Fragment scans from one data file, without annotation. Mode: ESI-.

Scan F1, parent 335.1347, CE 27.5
[
'55.0175': 35
'57.0332': 207
'59.0125': 33
'67.0175': 10
'71.0125': 71
'71.0608': 15
'72.9918': 15
'73.0281': 20
'75.0077': 14
'83.0126': 109
'84.0204': 29
'85.0282': 999
'86.0315': 19
'99.0073': 10
'101.0232': 53
'111.0076': 345
'129.0183': 459
'129.0910': 148
'130.0216': 15
'161.0447': 28
'187.0243': 14
'197.1173': 12
'205.0347': 252
'206.0383': 13
'223.0450': 46
'335.1346': 23
]

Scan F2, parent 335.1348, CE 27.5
[
'55.0176': 18
'57.0332': 119
'59.0125': 254
'68.9971': 10
'71.0126': 50
'83.0126': 37
'84.0205': 23
'85.0282': 999
'86.0316': 10
'101.0229': 21
'103.0025': 23
'111.0074': 49
'129.0183': 140
'143.1068': 44
'147.0288': 95
'147.0442': 27
'173.0074': 22
'190.1351': 11
'191.0190': 313
'265.0481': 11
'335.1337': 19
]

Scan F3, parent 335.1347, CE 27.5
[
'55.0176': 20
'57.0332': 137
'59.0125': 63
'71.0125': 38
'72.9917': 11
'75.0074': 13
'83.0125': 28
'84.0203': 24
'85.0282': 999
'86.0318': 16
'101.0231': 11
'103.0025': 24
'111.0077': 49
'129.0182': 103
'143.1064': 44
'147.0288': 105
'173.0080': 16
'191.0190': 331
'192.0225': 11
'209.0294': 19
'335.1362': 21
]

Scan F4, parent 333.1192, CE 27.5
[
'55.0175': 34
'57.0333': 159
'59.0124': 81
'71.0125': 118
'72.9917': 31
'73.0282': 45
'73.0391': 29
'78.9576': 18
'83.0124': 87
'84.0203': 31
'85.0282': 999
'86.0317': 37
'89.0231': 19
'99.0072': 22
'101.0233': 72
'111.0077': 289
'113.0232': 17
'127.0758': 85
'129.0183': 359
'130.0862': 59
'152.9950': 20
'155.1060': 17
'161.0443': 34
'171.1016': 35
'189.9718': 16
'197.1149': 17
'203.0810': 18
'205.0346': 221
'215.1288': 92
'223.0452': 48
'306.8155': 15
'333.1231': 20
]

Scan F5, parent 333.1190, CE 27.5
[
'58.0046': 27
'59.0125': 302
'71.0125': 190
'72.9918': 49
'78.9571': 25
'85.0282': 77
'89.0231': 122
'91.0541': 96
'101.0231': 72
'107.0488': 53
'109.0643': 58
'113.0226': 33
'119.0340': 53
'125.0597': 63
'135.0442': 32
'152.9949': 56
'153.0548': 326
'171.0654': 293
'177.0195': 33
'333.1190': 999
]

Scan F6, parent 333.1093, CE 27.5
[
'59.0125': 76
'71.0125': 93
'72.9918': 46
'85.0283': 204
'92.0494': 56
'101.0232': 41
'104.0494': 54
'118.0281': 48
'122.0602': 166
'138.0550': 130
'140.0706': 117
'166.0496': 90
'167.0579': 41
'168.0658': 53
'168.0801': 48
'172.1124': 76
'184.1126': 128
'187.0624': 41
'191.0188': 53
'202.1229': 83
'212.0584': 58
'216.1021': 106
'217.0737': 402
'231.0892': 170
'241.0978': 271
'242.0699': 44
'246.1135': 715
'247.1179': 52
'253.0979': 121
'255.0770': 44
'259.1078': 170
'271.1087': 999
'272.1121': 73
'289.1187': 137
'315.0986': 67
'333.1089': 657
]

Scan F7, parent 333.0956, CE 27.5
[
'63.9389': 68
'78.9577': 741
'89.0233': 86
'96.9683': 150
'152.9949': 999
'171.0056': 133
'200.0348': 80
'241.0118': 545
'260.8708': 78
'297.1187': 453
'333.0957': 243
]

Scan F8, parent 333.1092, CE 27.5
[
'59.0124': 102
'71.0124': 95
'72.9917': 63
'78.9577': 50
'85.0282': 270
'92.0492': 80
'104.0493': 68
'122.0599': 194
'138.0550': 153
'140.0704': 104
'152.9950': 48
'166.0498': 105
'172.1123': 59
'184.1119': 178
'191.0184': 59
'202.1228': 112
'212.0583': 75
'214.0865': 48
'215.0950': 47
'216.1022': 100
'217.0736': 323
'225.0662': 59
'226.0746': 57
'227.0827': 43
'231.0895': 137
'241.0972': 245
'243.1132': 45
'246.1132': 767
'247.1159': 53
'253.0985': 141
'259.1080': 167
'271.1085': 999
'272.1110': 79
'289.1188': 189
'315.0989': 109
'333.1086': 544
]

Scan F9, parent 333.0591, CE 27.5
[
'78.9577': 999
'96.9684': 204
'150.9790': 12
'152.9949': 566
'171.0055': 65
'241.0114': 239
'259.0224': 13
'333.0591': 610
]

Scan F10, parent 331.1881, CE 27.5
[
'59.0125': 12
'69.0332': 128
'71.0122': 23
'93.0336': 10
'97.0282': 501
'111.0434': 17
'125.0595': 27
'152.0078': 22
'178.0238': 69
'183.1377': 15
'191.0314': 45
'210.0139': 58
'219.0632': 60
'222.0864': 13
'233.0788': 21
'233.1153': 29
'234.0869': 13
'261.1106': 611
'262.1183': 999
'263.1214': 66
'294.1081': 120
'303.1935': 10
'313.1783': 11
'331.1892': 222
]

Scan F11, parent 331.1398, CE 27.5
[
'57.0334': 132
'59.0125': 63
'71.0491': 37
'72.9918': 999
'73.0282': 31
'81.0334': 100
'83.0487': 34
'85.0282': 53
'95.0493': 36
'97.0648': 64
'98.0362': 24
'99.0439': 105
'109.1433': 21
'123.0801': 31
'130.9310': 23
'134.1661': 23
'139.0756': 52
'141.0907': 25
'149.0967': 29
'165.1285': 34
'166.0620': 32
'169.0868': 26
'191.1068': 212
'209.1174': 162
'213.0033': 23
'239.1288': 80
'331.1400': 268
]

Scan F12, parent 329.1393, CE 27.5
[
'59.0125': 21
'115.0542': 17
'121.0284': 122
'122.0366': 40
'123.0077': 25
'123.0441': 15
'124.0153': 24
'131.0491': 24
'136.0523': 32
'137.0232': 18
'137.0600': 12
'143.0493': 22
'145.0284': 15
'147.0441': 99
'149.0234': 54
'150.0312': 178
'151.0386': 12
'153.0545': 13
'158.0363': 135
'159.0443': 397
'160.0520': 918
'161.0598': 322
'162.0633': 16
'163.0391': 159
'164.0471': 168
'168.0416': 12
'173.0599': 107
'175.0755': 720
'176.0473': 18
'176.0784': 35
'177.0549': 196
'178.0626': 183
'192.0787': 17
'193.0863': 87
'314.1153': 25
'329.1392': 999
]

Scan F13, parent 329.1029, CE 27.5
[
'59.0125': 106
'93.0333': 20
'121.0284': 89
'122.0362': 20
'149.0235': 999
'150.0314': 387
'162.0314': 16
'163.0391': 60
'164.0470': 316
'165.0515': 23
'178.0262': 194
'182.0213': 226
'191.0339': 113
'192.0421': 181
'193.0499': 517
'194.0530': 24
'196.0371': 509
'205.0500': 23
'225.0554': 18
'241.0499': 41
'253.0506': 46
'268.0737': 25
'269.0451': 71
'269.0716': 15
'270.0531': 155
'271.0585': 26
'281.0460': 62
'284.0683': 22
'285.0766': 167
'286.0812': 27
'296.0679': 70
'299.0901': 21
'301.1080': 53
'311.0926': 21
'314.0798': 32
'329.1027': 956
]

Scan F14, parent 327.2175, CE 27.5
[
'58.0045': 29
'59.0123': 17
'85.0284': 13
'97.0646': 29
'115.0753': 143
'127.0744': 10
'129.0908': 22
'153.1273': 79
'155.1066': 11
'155.1431': 36
'167.1066': 10
'171.1016': 29
'181.1224': 11
'183.1381': 66
'185.1176': 36
'197.1176': 97
'199.1332': 124
'211.1332': 131
'215.1279': 55
'227.1282': 151
'228.1332': 14
'229.1439': 999
'230.1470': 66
'239.1646': 27
'265.1835': 10
'265.2167': 17
'291.1961': 99
'292.1999': 15
'299.2233': 18
'309.2066': 124
'310.2095': 11
'327.2182': 158
]

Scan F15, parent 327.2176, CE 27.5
[
'55.0176': 8
'57.0333': 49
'59.0125': 8
'59.0793': 6
'61.9870': 6
'69.0332': 63
'71.0124': 6
'71.0486': 6
'83.0489': 6
'84.0200': 7
'85.0282': 227
'97.0284': 40
'97.0645': 18
'119.0856': 11
'121.0284': 6
'125.0964': 14
'127.1118': 12
'137.0961': 67
'155.1076': 12
'159.8239': 6
'171.1017': 521
'172.1050': 16
'177.1274': 7
'183.1385': 16
'195.1391': 6
'201.1124': 24
'209.1179': 9
'211.1339': 50
'221.1180': 12
'229.1439': 35
'229.1645': 6
'239.1297': 13
'291.1966': 25
'306.0322': 7
'309.2086': 10
'327.2175': 999
]

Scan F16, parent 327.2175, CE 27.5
[
'55.0176': 6
'57.0331': 25
'69.0332': 14
'71.0123': 9
'83.0489': 9
'85.0282': 96
'95.0490': 10
'97.0284': 12
'97.0646': 48
'109.0647': 9
'125.0959': 14
'127.1118': 21
'137.0958': 17
'155.1070': 9
'155.1427': 6
'165.1268': 9
'167.1431': 8
'171.1019': 208
'177.1278': 6
'183.1385': 42
'185.1176': 17
'193.1219': 9
'201.1123': 8
'203.1061': 8
'209.1174': 15
'211.1333': 189
'212.1366': 11
'221.1180': 29
'229.1440': 146
'229.1653': 12
'230.1468': 11
'239.1279': 24
'257.1389': 10
'291.1961': 34
'309.2058': 18
'327.2176': 999
]

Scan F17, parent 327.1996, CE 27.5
[
'59.0125': 19
'62.0750': 7
'72.9740': 17
'73.9816': 9
'85.0103': 24
'86.9898': 29
'93.9507': 8
'127.0212': 12
'127.1118': 40
'145.0685': 14
'156.0603': 22
'158.0761': 171
'159.0798': 9
'167.1436': 10
'171.1024': 15
'181.1225': 102
'184.0143': 8
'184.0918': 114
'185.0062': 49
'185.0963': 10
'191.1248': 8
'197.0996': 26
'197.1166': 12
'209.1186': 11
'211.1337': 12
'215.1105': 192
'216.1144': 14
'229.1435': 11
'244.0891': 7
'244.1121': 40
'249.2235': 10
'265.2182': 21
'293.2121': 143
'309.1890': 11
'327.2000': 999
]

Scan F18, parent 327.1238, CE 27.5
[
'77.0383': 12
'93.0332': 23
'95.0126': 14
'95.0492': 18
'121.0284': 161
'132.0207': 10
'146.0361': 13
'147.0443': 30
'149.0234': 999
'150.0269': 34
'164.0470': 147
'165.0549': 49
'179.0705': 11
'268.0737': 16
'269.0817': 14
'280.0740': 14
'283.0977': 28
'297.0770': 14
'312.1002': 242
'313.1038': 22
'327.1235': 269
]

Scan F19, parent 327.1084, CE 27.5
[
'58.0046': 10
'59.0125': 357
'71.0125': 193
'72.9920': 42
'83.0126': 15
'85.0281': 58
'89.0231': 191
'95.0129': 13
'101.0231': 118
'113.0234': 74
'119.0340': 100
'119.0489': 40
'147.0442': 999
'148.0476': 53
'161.0452': 11
'165.0548': 143
'327.1084': 684
]

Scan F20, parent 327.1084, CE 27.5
[
'55.0174': 20
'57.0332': 61
'59.0124': 16
'71.0125': 16
'79.0540': 59
'81.0333': 54
'83.0124': 30
'85.0282': 337
'101.0231': 22
'111.0076': 79
'121.0284': 75
'123.0441': 999
'124.0474': 31
'129.0183': 130
'147.0441': 13
'149.0234': 20
'161.0446': 12
'205.0349': 45
]

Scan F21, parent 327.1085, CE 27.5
[
'58.0047': 15
'59.0125': 450
'71.0125': 223
'72.9917': 45
'83.0124': 10
'85.0282': 57
'89.0231': 171
'95.0125': 14
'101.0232': 121
'113.0233': 69
'119.0338': 69
'119.0486': 43
'123.0440': 73
'147.0442': 999
'148.0475': 37
'165.0549': 156
'179.0560': 13
'327.1082': 570
]

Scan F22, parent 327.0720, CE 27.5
[
'55.0175': 38
'57.0332': 227
'58.0366': 11
'59.0123': 20
'71.0125': 51
'72.9917': 23
'73.0282': 22
'83.0126': 70
'84.0203': 26
'85.0282': 999
'86.0315': 26
'99.0076': 25
'101.0232': 46
'111.0076': 229
'121.0283': 208
'122.0321': 10
'129.0183': 445
'130.0214': 10
'158.8280': 10
'161.0441': 22
'177.0396': 10
'187.0242': 18
'205.0346': 170
'236.9792': 11
'327.0729': 17
]

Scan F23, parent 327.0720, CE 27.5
[
'55.0176': 43
'57.0332': 201
'59.0125': 21
'67.0175': 15
'68.9968': 10
'71.0125': 63
'72.9918': 21
'73.0281': 26
'75.0074': 20
'83.0125': 96
'84.0203': 22
'85.0282': 999
'86.0315': 19
'99.0074': 10
'101.0232': 46
'111.0076': 208
'121.0284': 188
'129.0182': 379
'130.0218': 10
'161.0444': 19
'165.0546': 17
'177.0394': 10
'187.0239': 14
'205.0346': 141
'327.0720': 15
]

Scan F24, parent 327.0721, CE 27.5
[
'55.0176': 27
'56.0352': 10
'57.0332': 174
'59.0125': 33
'67.0175': 16
'71.0126': 63
'72.9919': 16
'73.0281': 21
'75.0075': 30
'78.0743': 11
'83.0125': 72
'84.0204': 18
'85.0282': 999
'86.0316': 24
'101.0233': 48
'111.0077': 236
'119.0492': 21
'121.0285': 195
'129.0184': 417
'147.0443': 15
'161.0446': 31
'165.0394': 59
'165.0548': 34
'205.0349': 135
'209.0288': 18
'223.9051': 12
'298.2428': 10
'309.1306': 10
]

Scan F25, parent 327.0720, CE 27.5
[
'55.0174': 35
'57.0332': 171
'59.0125': 57
'71.0125': 87
'72.9917': 18
'73.0280': 16
'83.0125': 74
'84.0205': 25
'85.0282': 999
'86.0316': 19
'89.0231': 30
'99.0073': 14
'101.0232': 69
'111.0076': 213
'119.0335': 16
'121.0284': 186
'123.0440': 70
'129.0182': 378
'147.0441': 45
'161.0446': 26
'205.0345': 153
'327.0726': 13
]

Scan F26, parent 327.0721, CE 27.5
[
'57.0332': 192
'59.0126': 79
'71.0125': 72
'73.0279': 35
'75.0072': 34
'83.0127': 95
'85.0283': 999
'86.0317': 31
'87.0490': 32
'89.0232': 43
'101.0233': 66
'103.0389': 29
'111.0075': 238
'121.0285': 185
'129.0183': 379
'161.0447': 39
'172.8222': 31
'205.0353': 145
'306.0507': 29
]

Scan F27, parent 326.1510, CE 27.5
[
'57.0331': 18
'59.0126': 15
'71.0125': 11
'85.0282': 51
'92.0493': 104
'97.0648': 11
'118.0285': 36
'120.0445': 13
'131.0365': 92
'132.0444': 999
'133.0482': 35
'171.1017': 40
'183.1382': 51
'211.1332': 35
'251.1636': 17
'290.1834': 10
'299.1400': 709
'300.1434': 70
'308.1960': 10
'326.1512': 14
]

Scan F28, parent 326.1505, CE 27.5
[
'59.0124': 999
'69.0332': 188
'71.0124': 165
'85.0281': 317
'85.0650': 153
'96.9682': 141
'97.0645': 159
'109.0652': 159
'111.0807': 165
'114.0549': 329
'116.9271': 594
'125.0961': 341
'129.0906': 241
'131.0365': 247
'132.0445': 911
'132.1243': 165
'134.0463': 194
'155.1068': 170
'170.9983': 270
'171.1021': 917
'183.1710': 153
'185.1171': 500
'196.1055': 182
'197.1169': 405
'211.1332': 505
'229.1441': 247
'230.8197': 141
'265.1805': 223
'290.1838': 212
'291.1952': 259
'299.0570': 200
'299.1410': 570
'308.1941': 400
'309.2058': 405
]

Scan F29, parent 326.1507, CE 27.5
[
'59.0124': 22
'92.0493': 124
'118.0286': 34
'120.0448': 18
'129.0908': 13
'131.0367': 62
'132.0444': 999
'133.0481': 41
'171.1013': 29
'185.1175': 23
'197.1173': 22
'209.1175': 21
'210.1208': 20
'211.1344': 10
'291.1963': 10
'299.1399': 451
'300.1431': 49
'308.1945': 33
'309.2066': 13
'326.1504': 23
]

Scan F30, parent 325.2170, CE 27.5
[
'59.0125': 37
'78.9577': 10
'87.0078': 17
'119.0490': 13
'149.0962': 977
'150.0988': 52
'163.1119': 999
'164.1154': 64
'183.0113': 396
'184.0174': 41
'193.0709': 22
'197.0269': 31
'216.0103': 13
'325.2174': 910
]

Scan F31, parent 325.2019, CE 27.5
[
'59.0124': 28
'70.8777': 15
'70.8809': 18
'71.0125': 16
'80.0255': 20
'81.0334': 18
'83.0490': 92
'84.0201': 18
'97.0645': 32
'112.0517': 12
'115.0754': 71
'125.0960': 42
'127.0752': 13
'127.1111': 14
'137.0960': 24
'155.1072': 76
'163.1120': 62
'165.1276': 37
'171.1017': 15
'178.0989': 66
'185.1169': 14
'191.1068': 16
'193.0708': 19
'197.1178': 14
'207.1028': 29
'209.1177': 911
'210.1211': 63
'236.1055': 20
'249.1860': 14
'265.1807': 14
'281.2124': 30
'289.1801': 30
'307.1915': 999
'307.2260': 67
'308.1944': 73
'325.2007': 93
]

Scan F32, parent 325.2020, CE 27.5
[
'57.0333': 84
'59.0125': 406
'61.9869': 56
'71.0125': 230
'73.0283': 97
'83.0491': 57
'85.0282': 101
'89.0233': 77
'95.0494': 56
'99.0807': 50
'101.0232': 163
'109.0648': 64
'111.0805': 99
'113.0232': 83
'123.0805': 82
'125.0961': 165
'127.0752': 163
'151.1117': 55
'155.1066': 103
'161.0447': 58
'163.0603': 86
'171.1016': 288
'185.1176': 245
'193.0708': 331
'197.1178': 233
'201.1124': 212
'207.1021': 81
'209.1175': 681
'213.1136': 53
'227.1282': 343
'229.1435': 56
'238.1187': 52
'289.1801': 156
'307.1912': 999
'308.1942': 66
'325.2015': 648
]

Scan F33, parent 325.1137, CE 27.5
[
'57.0330': 46
'58.0047': 42
'59.0125': 999
'70.9798': 100
'71.0125': 378
'72.9917': 78
'73.0282': 223
'85.0282': 265
'85.9999': 49
'87.0076': 54
'89.0232': 300
'101.0231': 559
'102.0267': 40
'103.0389': 238
'117.0336': 53
'119.0339': 131
'119.0489': 117
'131.0333': 65
'143.0336': 74
'154.8491': 51
'161.0442': 57
'163.0391': 124
'163.0599': 376
'174.1541': 40
'193.0710': 122
'205.0707': 134
'263.7149': 44
'297.0760': 116
'325.1092': 46
]

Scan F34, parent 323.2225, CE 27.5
[
'57.0332': 12
'89.9163': 9
'95.0487': 11
'123.0801': 19
'125.0961': 57
'127.0753': 16
'163.1122': 49
'165.0909': 43
'165.1278': 13
'177.1278': 13
'181.1224': 30
'185.9965': 9
'197.1174': 61
'207.1022': 21
'221.1179': 34
'239.1286': 43
'273.1873': 13
'291.1964': 138
'292.2000': 11
'305.2107': 11
'307.1901': 26
'308.1997': 100
'323.2225': 999
]

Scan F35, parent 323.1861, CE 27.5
[
'59.0125': 60
'71.0124': 22
'71.0487': 20
'71.0650': 26
'83.0490': 72
'95.0489': 31
'97.0645': 35
'107.0491': 120
'109.0647': 34
'123.0806': 21
'125.0231': 23
'125.0599': 46
'125.0958': 77
'135.0801': 55
'153.0910': 157
'163.1120': 83
'165.1275': 40
'171.1017': 19
'176.0833': 21
'178.0985': 34
'185.1173': 43
'197.1176': 145
'207.1017': 79
'209.1176': 999
'210.1206': 54
'225.1121': 71
'236.1052': 27
'261.1859': 61
'263.1641': 19
'269.1536': 18
'279.1970': 55
'287.1655': 88
'291.1970': 58
'305.1757': 871
'306.1792': 85
'323.1852': 149
]

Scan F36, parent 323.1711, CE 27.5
[
'59.0125': 999
'60.0159': 15
'71.0126': 25
'73.0282': 11
'85.0283': 22
'95.0129': 10
'99.0078': 11
'101.0235': 23
'113.0234': 21
'161.0450': 19
'263.1499': 41
]

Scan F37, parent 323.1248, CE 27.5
[
'57.0331': 36
'58.0044': 19
'59.0125': 369
'71.0126': 139
'72.9917': 42
'73.0279': 15
'81.9369': 11
'83.0129': 16
'85.0282': 142
'87.0073': 16
'89.0231': 115
'96.9586': 14
'101.0231': 89
'119.0337': 31
'145.0764': 16
'147.0289': 21
'160.0637': 137
'161.0712': 587
'162.0743': 32
'175.0869': 391
'176.0904': 13
'189.0662': 999
'190.0696': 43
'191.0185': 50
'203.0820': 438
'204.0856': 21
'209.0299': 16
'229.0966': 25
'276.1163': 12
'305.1124': 16
'323.1251': 316
]

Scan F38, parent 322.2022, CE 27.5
[
'58.0284': 28
'59.0124': 10
'95.0492': 10
'128.1070': 73
'130.0863': 999
'131.0898': 27
'209.1173': 10
'322.2021': 335
]

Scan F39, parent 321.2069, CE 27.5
[
'59.0125': 999
'61.9869': 14
'71.0124': 11
'78.0484': 12
'260.7628': 14
'267.7311': 12
'277.1794': 13
'321.2070': 554
]

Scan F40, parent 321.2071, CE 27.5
[
'57.0332': 43
'59.0124': 190
'69.0328': 34
'71.0489': 999
'72.0524': 37
'81.0333': 57
'83.0492': 40
'97.0643': 37
'109.0647': 67
'151.0262': 28
'151.1120': 133
'180.8197': 29
'193.1224': 68
'225.1485': 57
'233.1546': 132
'237.1480': 62
'249.1491': 72
'265.1805': 49
'289.1811': 65
'303.1585': 32
'306.1846': 155
'321.2066': 624
]

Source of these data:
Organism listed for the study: Passiflora edulis
Acquired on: Q Exactive
Project: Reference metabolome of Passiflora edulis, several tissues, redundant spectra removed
